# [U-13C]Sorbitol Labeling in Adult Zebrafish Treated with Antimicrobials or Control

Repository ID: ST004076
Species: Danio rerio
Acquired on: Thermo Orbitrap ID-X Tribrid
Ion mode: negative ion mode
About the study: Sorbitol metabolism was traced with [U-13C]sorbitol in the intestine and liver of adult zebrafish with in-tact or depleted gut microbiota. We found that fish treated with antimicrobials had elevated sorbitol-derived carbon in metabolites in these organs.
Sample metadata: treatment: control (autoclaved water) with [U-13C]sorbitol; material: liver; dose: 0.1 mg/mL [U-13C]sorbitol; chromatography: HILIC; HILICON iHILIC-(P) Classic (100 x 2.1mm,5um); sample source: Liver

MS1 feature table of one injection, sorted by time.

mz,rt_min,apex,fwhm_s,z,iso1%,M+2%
151.043,0.48,4.2e3,4,-,-,-
116.935,0.50,2.8e3,5,-,-,-
101.025,0.52,4.2e3,4,-,-,-
124.984,0.53,3.3e3,61,-,-,-
194.905,0.54,5.4e3,41,-,-,-
120.038,0.55,2.6e4,7,1,6,-
116.972,0.56,3.2e3,33,-,-,-
114.019,0.56,3.0e3,26,-,-,-
118.993,0.57,4.0e4,23,-,-,-
114.936,0.57,1.0e4,18,-,-,-
117.928,0.58,4.3e3,32,-,-,-
123.902,0.59,3.0e4,39,-,-,-
132.900,0.59,2.9e3,11,-,-,-
116.929,0.61,7.7e4,19,-,-,-
173.424,0.61,3.0e3,4,-,-,-
73.030,0.62,4.4e4,5,-,-,-
209.949,0.63,3.0e3,54,-,-,-
88.004,0.66,2.8e3,4,-,-,-
89.024,0.67,8.3e4,51,-,-,-
182.989,0.70,8.2e4,41,-,-,-
87.009,0.71,8.0e3,60,-,-,-
121.031,0.71,3.3e3,3,-,-,-
116.072,0.72,9.5e3,55,-,-,-
156.991,0.74,2.5e4,19,-,-,-
143.071,0.74,3.0e3,68,-,-,-
231.943,0.75,3.6e3,24,-,-,-
122.025,0.75,3.6e3,19,-,-,-
73.030,0.76,4.6e4,13,-,-,-
156.001,0.78,6.9e3,63,-,-,-
88.041,0.79,3.3e3,8,-,-,-
134.895,0.80,6.5e4,17,-,-,-
155.005,0.82,3.0e3,24,-,-,-
101.025,0.83,4.0e3,4,-,-,-
74.025,0.83,3.0e3,4,-,-,-
182.989,0.84,8.2e4,7,-,-,-
103.040,0.84,2.3e4,63,-,-,-
114.936,0.85,8.9e3,8,-,-,-
94.981,0.91,6.7e4,37,-,-,-
151.043,0.91,5.9e3,21,-,-,-
109.041,0.91,3.7e3,20,-,-,-
112.052,0.92,2.3e4,48,-,-,-
102.056,0.92,4.9e3,24,-,-,-
124.040,0.93,4.1e3,46,-,-,-
88.041,0.93,3.4e3,8,-,-,-
134.865,0.93,2.8e3,40,-,-,-
114.936,0.93,7.1e3,5,-,-,-
127.001,0.93,5.1e3,66,-,-,-
116.929,0.95,4.3e4,14,-,-,-
130.087,0.98,1.6e4,69,-,-,-
98.025,0.98,4.6e3,67,-,-,-
116.035,0.98,3.2e3,4,-,-,-
110.024,0.98,3.1e3,40,-,-,-
173.423,0.98,3.1e3,10,-,-,-
121.944,0.98,3.0e3,36,-,-,-
87.045,1.00,2.9e3,2,-,-,-
101.024,1.01,9.1e3,62,-,-,-
116.972,1.02,3.8e3,11,-,-,-
112.999,1.03,9.7e3,16,-,-,-
112.988,1.03,3.6e3,14,-,-,-
146.025,1.06,1.2e4,72,-,-,-
76.970,1.06,6.4e3,48,-,-,-
121.031,1.06,4.1e3,32,-,-,-
100.004,1.07,3.1e3,10,-,-,-
89.025,1.08,7.4e4,5,-,-,-
121.031,1.08,4.1e3,4,-,-,-
143.991,1.09,8.4e3,64,-,-,-
119.947,1.10,1.1e4,35,-,-,-
99.020,1.10,4.5e3,7,-,-,-
127.002,1.10,3.0e3,5,-,-,-
87.003,1.12,3.4e3,25,-,-,-
134.895,1.13,6.0e4,5,-,-,-
73.029,1.13,4.8e4,12,-,-,-
156.991,1.13,2.3e4,21,-,-,-
156.998,1.13,5.2e3,28,-,-,-
160.935,1.15,3.4e3,7,-,-,-
159.066,1.15,3.2e3,21,-,-,-
270.101,1.16,1.5e4,54,1,13,4
243.009,1.16,6.9e3,30,-,-,-
356.171,1.16,6.0e3,6,-,-,-
112.052,1.17,1.8e4,5,-,-,-
118.993,1.17,1.7e4,2,-,-,-
489.278,1.18,1.5e4,4,1,30,-
507.315,1.18,9.7e3,4,1,28,-
154.087,1.18,3.6e3,8,-,-,-
498.930,1.18,3.3e3,4,-,-,-
298.943,1.19,4.6e4,5,1,3,3
747.497,1.19,1.3e4,5,1,45,13
465.304,1.19,8.8e3,4,1,41,-
495.315,1.19,8.3e3,4,1,25,15
525.326,1.19,8.0e3,4,1,33,-
321.210,1.19,7.1e3,5,-,-,-
317.139,1.19,6.2e3,5,-,-,-
96.168,1.19,6.1e3,2,-,-,-
96.167,1.19,6.0e3,2,-,-,-
441.224,1.19,5.9e3,7,1,29,-
701.512,1.19,3.5e3,3,1,47,-
699.497,1.19,2.9e3,4,1,67,-
285.116,1.20,5.5e3,5,-,-,-
271.173,1.20,5.3e3,4,-,-,-
294.182,1.20,4.6e3,3,-,-,-
